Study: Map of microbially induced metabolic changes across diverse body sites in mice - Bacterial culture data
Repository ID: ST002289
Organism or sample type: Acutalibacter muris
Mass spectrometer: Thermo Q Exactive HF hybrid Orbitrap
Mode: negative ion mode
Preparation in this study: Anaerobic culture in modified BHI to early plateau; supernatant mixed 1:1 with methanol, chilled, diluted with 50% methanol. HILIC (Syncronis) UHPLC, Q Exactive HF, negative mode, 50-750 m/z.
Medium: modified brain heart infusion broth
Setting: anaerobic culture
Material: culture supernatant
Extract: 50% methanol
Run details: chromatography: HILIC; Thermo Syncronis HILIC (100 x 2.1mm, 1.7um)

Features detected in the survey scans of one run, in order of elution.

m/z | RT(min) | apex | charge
260.074 | 5.20 | 3.5e4 | -
260.072 | 5.20 | 3.2e4 | -
185.027 | 5.20 | 3.1e4 | -
405.004 | 5.20 | 3.1e4 | -
358.999 | 5.20 | 2.9e4 | -
113.988 | 5.20 | 2.9e4 | -
114.948 | 5.20 | 2.9e4 | -
404.181 | 5.20 | 2.6e4 | -
343.035 | 5.20 | 2.6e4 | -
544.180 | 5.20 | 2.4e4 | -
138.859 | 5.20 | 2.2e4 | -
297.048 | 5.20 | 2.0e4 | -
91.028 | 5.20 | 2.0e4 | -
366.072 | 5.20 | 2.0e4 | -
104.928 | 5.20 | 1.8e4 | -
412.029 | 5.20 | 1.7e4 | -
99.008 | 5.20 | 1.7e4 | -
388.116 | 5.20 | 1.5e4 | -
107.035 | 5.20 | 1.5e4 | -
309.021 | 5.20 | 1.4e4 | -
83.013 | 5.20 | 1.3e4 | -
196.921 | 5.20 | 1.2e4 | -
167.082 | 5.20 | 1.2e4 | -
323.977 | 5.20 | 1.2e4 | -
362.995 | 5.20 | 1.2e4 | -
220.959 | 5.20 | 1.2e4 | -
189.040 | 5.20 | 1.2e4 | -
353.996 | 5.20 | 1.1e4 | -
410.098 | 5.20 | 1.1e4 | -
125.024 | 5.22 | 6.1e4 | -
207.050 | 5.22 | 3.7e4 | -
397.207 | 5.22 | 2.7e4 | -
209.066 | 5.22 | 2.6e4 | -
317.033 | 5.22 | 2.2e4 | -
368.107 | 5.22 | 1.8e4 | -
88.988 | 5.22 | 1.8e4 | -
136.991 | 5.22 | 1.7e4 | -
258.006 | 5.22 | 1.5e4 | -
395.049 | 5.22 | 1.3e4 | -
386.986 | 5.22 | 1.3e4 | -
485.259 | 5.22 | 1.3e4 | -
214.071 | 5.22 | 1.2e4 | -
100.040 | 5.22 | 1.0e4 | -
366.107 | 5.23 | 3.0e4 | -
133.991 | 5.23 | 2.4e4 | -
89.009 | 5.23 | 2.4e4 | -
337.124 | 5.23 | 1.9e4 | -
285.144 | 5.23 | 1.7e4 | -
241.001 | 5.23 | 1.5e4 | -
196.946 | 5.23 | 1.1e4 | -
547.166 | 5.23 | 1.1e4 | -
130.928 | 5.23 | 1.1e4 | -
330.111 | 5.24 | 5.7e4 | -
157.061 | 5.24 | 4.5e4 | -
102.933 | 5.24 | 4.3e4 | -
158.938 | 5.24 | 3.7e4 | -
455.213 | 5.24 | 2.6e4 | -
129.019 | 5.24 | 2.5e4 | -
240.050 | 5.24 | 2.1e4 | -
483.244 | 5.24 | 2.0e4 | -
97.029 | 5.24 | 1.5e4 | -
256.129 | 5.24 | 1.4e4 | -
310.101 | 5.24 | 1.2e4 | -
118.004 | 5.24 | 1.2e4 | -
99.045 | 5.24 | 1.1e4 | -
432.028 | 5.24 | 1.1e4 | -
214.973 | 5.24 | 1.1e4 | -
168.029 | 5.24 | 1.1e4 | -
367.103 | 5.25 | 1.1e5 | -
331.107 | 5.25 | 8.4e4 | -
102.956 | 5.25 | 7.5e4 | -
180.972 | 5.25 | 4.2e4 | -
188.932 | 5.25 | 3.1e4 | -
165.040 | 5.25 | 2.9e4 | -
455.249 | 5.25 | 2.3e4 | -
272.124 | 5.25 | 1.4e4 | -
239.996 | 5.25 | 1.3e4 | -
150.916 | 5.25 | 1.3e4 | -
266.075 | 5.25 | 1.2e4 | -
429.179 | 5.25 | 1.1e4 | -
218.012 | 5.25 | 1.1e4 | -
342.165 | 5.26 | 9.5e4 | 1
240.050 | 5.26 | 3.7e4 | -
222.043 | 5.28 | 2.3e4 | -
108.935 | 5.28 | 2.0e4 | -
310.064 | 5.29 | 3.2e4 | -
185.949 | 5.29 | 3.0e4 | -
284.098 | 5.29 | 3.0e4 | -
422.140 | 5.29 | 2.5e4 | -
136.909 | 5.29 | 1.9e4 | -
334.116 | 5.29 | 1.9e4 | -
278.069 | 5.29 | 1.9e4 | -
216.098 | 5.29 | 1.2e4 | -
192.033 | 5.29 | 1.1e4 | -
187.071 | 5.29 | 1.1e4 | -
148.918 | 5.30 | 7.6e4 | -
256.058 | 5.30 | 3.1e4 | -
383.192 | 5.30 | 1.9e4 | -
227.048 | 5.30 | 1.2e4 | -
114.989 | 5.30 | 1.1e4 | -
258.055 | 5.30 | 1.1e4 | -
104.953 | 5.31 | 1.9e4 | -
283.077 | 5.31 | 1.6e4 | -
164.835 | 5.32 | 2.5e4 | -
263.102 | 5.32 | 1.5e4 | -
162.838 | 5.34 | 1.0e5 | -
160.841 | 5.34 | 1.0e5 | -
390.165 | 5.34 | 3.2e4 | -
266.087 | 5.34 | 2.3e4 | -
356.145 | 5.34 | 1.6e4 | -
255.071 | 5.34 | 1.5e4 | -
156.877 | 5.34 | 1.4e4 | -
89.040 | 5.34 | 1.1e4 | -
189.857 | 5.34 | 1.1e4 | -
346.139 | 5.35 | 9.6e4 | 1
441.233 | 5.35 | 8.4e4 | 1
404.181 | 5.35 | 3.7e4 | -
254.066 | 5.35 | 3.4e4 | -
258.914 | 5.35 | 2.9e4 | -
226.035 | 5.35 | 2.5e4 | -
579.244 | 5.35 | 1.5e4 | -
164.057 | 5.35 | 1.4e4 | -
185.844 | 5.35 | 1.2e4 | -
218.066 | 5.36 | 6.9e4 | 1
320.074 | 5.36 | 4.6e4 | 1
331.103 | 5.36 | 4.2e4 | -
356.254 | 5.36 | 4.0e4 | 1
374.129 | 5.36 | 1.6e4 | -
305.098 | 5.36 | 1.6e4 | -
183.029 | 5.36 | 1.1e4 | -
625.300 | 5.37 | 4.1e4 | 1
92.929 | 5.37 | 2.4e4 | -
277.154 | 5.37 | 2.1e4 | -
179.879 | 5.37 | 1.2e4 | -
157.011 | 5.38 | 1.1e5 | -
90.933 | 5.38 | 7.6e4 | -
166.054 | 5.38 | 5.3e4 | -
438.165 | 5.38 | 4.6e4 | 1
182.873 | 5.38 | 2.8e4 | -
136.894 | 5.38 | 2.0e4 | -
146.982 | 5.38 | 1.2e4 | -
469.228 | 5.40 | 2.9e4 | 1
273.108 | 5.41 | 1.0e5 | 1
398.090 | 5.41 | 5.9e4 | 1
196.072 | 5.41 | 5.1e4 | -
217.082 | 5.41 | 2.8e4 | -
250.059 | 5.41 | 1.5e4 | -
415.164 | 5.42 | 2.0e4 | -
282.069 | 5.42 | 1.6e4 | -
260.087 | 5.42 | 1.3e4 | -
372.155 | 5.42 | 1.2e4 | -
291.097 | 5.43 | 3.1e4 | -
414.161 | 5.43 | 3.1e4 | -
463.179 | 5.43 | 2.7e4 | 1
301.139 | 5.43 | 1.5e4 | -
442.156 | 5.43 | 1.2e4 | -
495.116 | 5.43 | 1.1e4 | -
324.943 | 5.43 | 1.1e4 | -
617.253 | 5.43 | 1.1e4 | -
155.082 | 5.44 | 1.1e5 | 1
514.192 | 5.44 | 1.0e5 | 1
421.132 | 5.44 | 7.6e4 | -
484.177 | 5.44 | 7.4e4 | 1
178.814 | 5.44 | 6.3e4 | -
298.996 | 5.44 | 6.3e4 | 1
382.100 | 5.44 | 6.2e4 | 1
345.001 | 5.44 | 5.7e4 | 1
257.030 | 5.44 | 5.2e4 | 1
283.032 | 5.44 | 4.3e4 | 1
221.053 | 5.44 | 3.9e4 | -
171.040 | 5.44 | 3.9e4 | -
494.176 | 5.44 | 3.9e4 | 1
225.087 | 5.44 | 3.5e4 | -
306.069 | 5.44 | 3.2e4 | -
197.807 | 5.44 | 2.8e4 | -
595.271 | 5.44 | 2.5e4 | 1
311.085 | 5.44 | 2.5e4 | -
269.038 | 5.44 | 2.5e4 | -
350.090 | 5.44 | 2.2e4 | -
293.994 | 5.44 | 2.1e4 | -
359.912 | 5.44 | 1.7e4 | -
328.113 | 5.44 | 1.7e4 | -
498.218 | 5.44 | 1.7e4 | -
273.001 | 5.44 | 1.5e4 | -
536.174 | 5.44 | 1.4e4 | -
334.116 | 5.44 | 1.4e4 | -
199.804 | 5.44 | 1.4e4 | -
455.070 | 5.44 | 1.3e4 | -
381.113 | 5.44 | 1.2e4 | -
315.110 | 5.44 | 1.1e4 | -
289.040 | 5.44 | 1.1e4 | -
235.048 | 5.45 | 1.0e5 | 1
201.821 | 5.45 | 8.9e4 | -
200.069 | 5.45 | 6.2e4 | -
345.092 | 5.45 | 4.6e4 | 1
326.983 | 5.45 | 3.1e4 | -
335.046 | 5.45 | 3.0e4 | -
203.818 | 5.45 | 3.0e4 | -
118.050 | 5.45 | 2.8e4 | -
401.129 | 5.45 | 2.5e4 | -
195.810 | 5.45 | 2.5e4 | -
361.909 | 5.45 | 1.6e4 | -
560.234 | 5.45 | 1.6e4 | -
339.999 | 5.45 | 1.5e4 | -
322.978 | 5.45 | 1.2e4 | -
161.056 | 5.46 | 2.5e4 | -
302.992 | 5.46 | 2.3e4 | -
286.139 | 5.46 | 1.5e4 | -
629.265 | 5.46 | 1.4e4 | -
330.111 | 5.48 | 7.0e4 | 1
194.923 | 5.48 | 6.9e4 | -
180.813 | 5.48 | 5.8e4 | -
180.812 | 5.48 | 5.6e4 | -
344.145 | 5.48 | 1.6e4 | -
268.752 | 5.49 | 1.0e5 | -
220.766 | 5.49 | 6.7e4 | -
272.748 | 5.49 | 4.3e4 | -
226.760 | 5.49 | 2.4e4 | -
443.249 | 5.49 | 1.4e4 | -
148.903 | 5.49 | 1.2e4 | -
146.906 | 5.49 | 1.1e4 | -
203.819 | 5.50 | 1.1e5 | -
356.127 | 5.50 | 9.8e4 | 1
274.056 | 5.50 | 7.6e4 | 1
260.979 | 5.50 | 6.0e4 | -
305.080 | 5.50 | 5.7e4 | 1
258.981 | 5.50 | 5.5e4 | -
328.150 | 5.50 | 4.3e4 | 1
204.790 | 5.50 | 2.5e4 | -
171.029 | 5.50 | 2.2e4 | -
260.915 | 5.50 | 2.2e4 | -
182.810 | 5.50 | 1.7e4 | -
206.789 | 5.50 | 1.6e4 | -
443.140 | 5.50 | 1.3e4 | -
208.786 | 5.50 | 1.2e4 | -
265.043 | 5.51 | 4.1e4 | -
92.929 | 5.51 | 2.1e4 | -
369.176 | 5.51 | 1.9e4 | -
290.102 | 5.51 | 1.5e4 | -
277.154 | 5.52 | 7.1e4 | 1
160.841 | 5.54 | 1.1e5 | -
162.838 | 5.54 | 9.8e4 | -
164.835 | 5.54 | 2.7e4 | -
140.985 | 5.54 | 2.1e4 | -
139.984 | 5.55 | 5.8e4 | -
287.123 | 5.55 | 4.9e4 | 1
309.069 | 5.55 | 3.8e4 | -
222.043 | 5.55 | 3.5e4 | -
270.145 | 5.55 | 2.9e4 | -
271.129 | 5.55 | 1.5e4 | -
385.150 | 5.55 | 1.2e4 | -
324.080 | 5.55 | 1.2e4 | -
260.022 | 5.55 | 1.2e4 | -
86.993 | 5.56 | 5.8e4 | -
566.280 | 5.56 | 1.6e4 | -
311.048 | 5.56 | 1.3e4 | -
86.993 | 5.57 | 8.9e4 | -
174.040 | 5.57 | 5.5e4 | -
353.168 | 5.57 | 3.4e4 | -
190.949 | 5.57 | 3.1e4 | -
311.157 | 5.57 | 3.1e4 | -
328.186 | 5.57 | 1.7e4 | -
388.171 | 5.57 | 1.7e4 | -
87.001 | 5.57 | 1.4e4 | -
366.090 | 5.57 | 1.3e4 | -
279.147 | 5.57 | 1.2e4 | -
87.023 | 5.58 | 9.7e4 | -
86.993 | 5.58 | 8.7e4 | -
199.021 | 5.58 | 5.4e4 | -
196.072 | 5.58 | 4.6e4 | -
503.212 | 5.58 | 2.6e4 | 1
423.233 | 5.58 | 2.2e4 | -
331.186 | 5.58 | 2.2e4 | -
526.232 | 5.58 | 1.8e4 | -
299.098 | 5.58 | 1.3e4 | -
443.192 | 5.58 | 1.1e4 | -
250.059 | 5.59 | 2.5e4 | -
87.014 | 5.59 | 2.2e4 | -
87.015 | 5.59 | 1.8e4 | -
386.155 | 5.59 | 1.3e4 | -
194.996 | 5.59 | 1.3e4 | -
285.081 | 5.60 | 2.6e4 | -
146.959 | 5.60 | 2.3e4 | -
441.233 | 5.60 | 1.8e4 | -
430.254 | 5.60 | 1.4e4 | -
275.951 | 5.60 | 1.1e4 | -
236.934 | 5.61 | 4.0e4 | -
440.101 | 5.61 | 3.8e4 | -
188.933 | 5.61 | 2.4e4 | -
390.124 | 5.61 | 1.7e4 | -
329.134 | 5.61 | 1.3e4 | -
288.119 | 5.61 | 1.3e4 | -
187.888 | 5.61 | 1.0e4 | -
392.142 | 5.63 | 3.9e4 | -
157.869 | 5.63 | 3.9e4 | 1
344.936 | 5.63 | 1.5e4 | -
215.016 | 5.63 | 1.2e4 | -
295.923 | 5.63 | 1.2e4 | -
127.001 | 5.64 | 9.3e4 | -
259.092 | 5.64 | 4.2e4 | -
83.025 | 5.64 | 3.9e4 | -
482.111 | 5.64 | 2.5e4 | -
373.113 | 5.64 | 2.1e4 | -
384.946 | 5.64 | 2.1e4 | -
306.998 | 5.64 | 1.9e4 | -
82.946 | 5.64 | 1.8e4 | -
84.943 | 5.64 | 1.8e4 | -
194.006 | 5.64 | 1.7e4 | -
130.929 | 5.64 | 1.6e4 | -
320.954 | 5.64 | 1.6e4 | -
275.951 | 5.64 | 1.5e4 | -
232.959 | 5.64 | 1.2e4 | -
228.943 | 5.64 | 1.1e4 | -
308.995 | 5.64 | 1.1e4 | -
105.019 | 5.65 | 6.8e4 | -
307.003 | 5.65 | 5.2e4 | 1
136.861 | 5.65 | 2.6e4 | -
315.093 | 5.65 | 1.6e4 | -
238.032 | 5.65 | 1.4e4 | -
110.035 | 5.65 | 1.3e4 | -
394.121 | 5.65 | 1.1e4 | -
342.165 | 5.66 | 1.0e5 | 1
190.017 | 5.66 | 6.7e4 | -
227.936 | 5.66 | 6.3e4 | -
316.959 | 5.66 | 4.9e4 | 1
227.077 | 5.66 | 1.9e4 | -
112.040 | 5.66 | 1.5e4 | -
433.112 | 5.66 | 1.0e4 | -
234.938 | 5.67 | 1.1e5 | -
291.097 | 5.67 | 4.5e4 | -
146.964 | 5.67 | 4.2e4 | -
190.887 | 5.67 | 1.7e4 | -
322.072 | 5.67 | 1.7e4 | -
244.066 | 5.67 | 1.2e4 | -
302.134 | 5.67 | 1.1e4 | -
264.993 | 5.68 | 6.3e4 | 1
227.048 | 5.68 | 3.9e4 | -
456.208 | 5.68 | 3.7e4 | -
188.056 | 5.68 | 3.7e4 | -
171.986 | 5.68 | 3.5e4 | -
368.192 | 5.68 | 2.4e4 | -
404.169 | 5.68 | 2.3e4 | -
87.002 | 5.68 | 1.6e4 | -
87.015 | 5.68 | 1.5e4 | -
414.198 | 5.68 | 1.5e4 | -
192.944 | 5.68 | 1.3e4 | -
277.935 | 5.68 | 1.2e4 | -
322.977 | 5.68 | 1.1e4 | -
217.047 | 5.69 | 1.0e5 | -
425.202 | 5.69 | 5.7e4 | 1
173.056 | 5.69 | 4.5e4 | -
376.150 | 5.69 | 4.1e4 | 1
270.090 | 5.69 | 3.2e4 | -
263.102 | 5.69 | 2.8e4 | -
216.050 | 5.69 | 2.5e4 | -
159.867 | 5.69 | 2.2e4 | -
257.113 | 5.69 | 2.2e4 | -
453.208 | 5.69 | 2.0e4 | -
87.014 | 5.69 | 2.0e4 | -
472.038 | 5.69 | 1.5e4 | -
374.990 | 5.69 | 1.3e4 | -
273.144 | 5.69 | 1.1e4 | -
516.211 | 5.69 | 1.0e4 | -
219.044 | 5.70 | 3.0e4 | -
425.239 | 5.70 | 2.5e4 | 1
227.959 | 5.70 | 1.9e4 | -
233.941 | 5.70 | 1.8e4 | -
386.946 | 5.70 | 1.4e4 | -
86.993 | 5.71 | 9.6e4 | -
227.076 | 5.71 | 7.0e4 | -
231.941 | 5.71 | 1.3e4 | -
254.964 | 5.71 | 1.1e4 | -
332.124 | 5.73 | 6.6e4 | 1
328.150 | 5.74 | 7.9e4 | -
87.003 | 5.74 | 1.7e4 | -
183.847 | 5.75 | 4.3e4 | -
342.935 | 5.75 | 4.0e4 | -
185.844 | 5.75 | 2.6e4 | -
308.983 | 5.75 | 2.3e4 | -
207.912 | 5.75 | 2.0e4 | -
165.891 | 5.75 | 1.7e4 | -
230.959 | 5.75 | 1.5e4 | -
272.953 | 5.75 | 1.4e4 | -
332.980 | 5.75 | 1.2e4 | -
230.942 | 5.76 | 2.1e4 | -
112.051 | 5.76 | 2.0e4 | -
204.050 | 5.76 | 1.5e4 | -
302.925 | 5.76 | 1.3e4 | -
275.951 | 5.76 | 1.3e4 | -
87.024 | 5.77 | 8.1e4 | -
308.097 | 5.78 | 4.4e4 | -
305.097 | 5.78 | 2.4e4 | -
157.025 | 5.78 | 2.4e4 | -
224.906 | 5.78 | 2.0e4 | -
328.223 | 5.79 | 9.5e4 | 1
186.933 | 5.79 | 4.6e4 | -
87.014 | 5.79 | 1.8e4 | -
87.004 | 5.79 | 1.7e4 | -
314.132 | 5.79 | 1.4e4 | -
355.126 | 5.79 | 1.3e4 | -
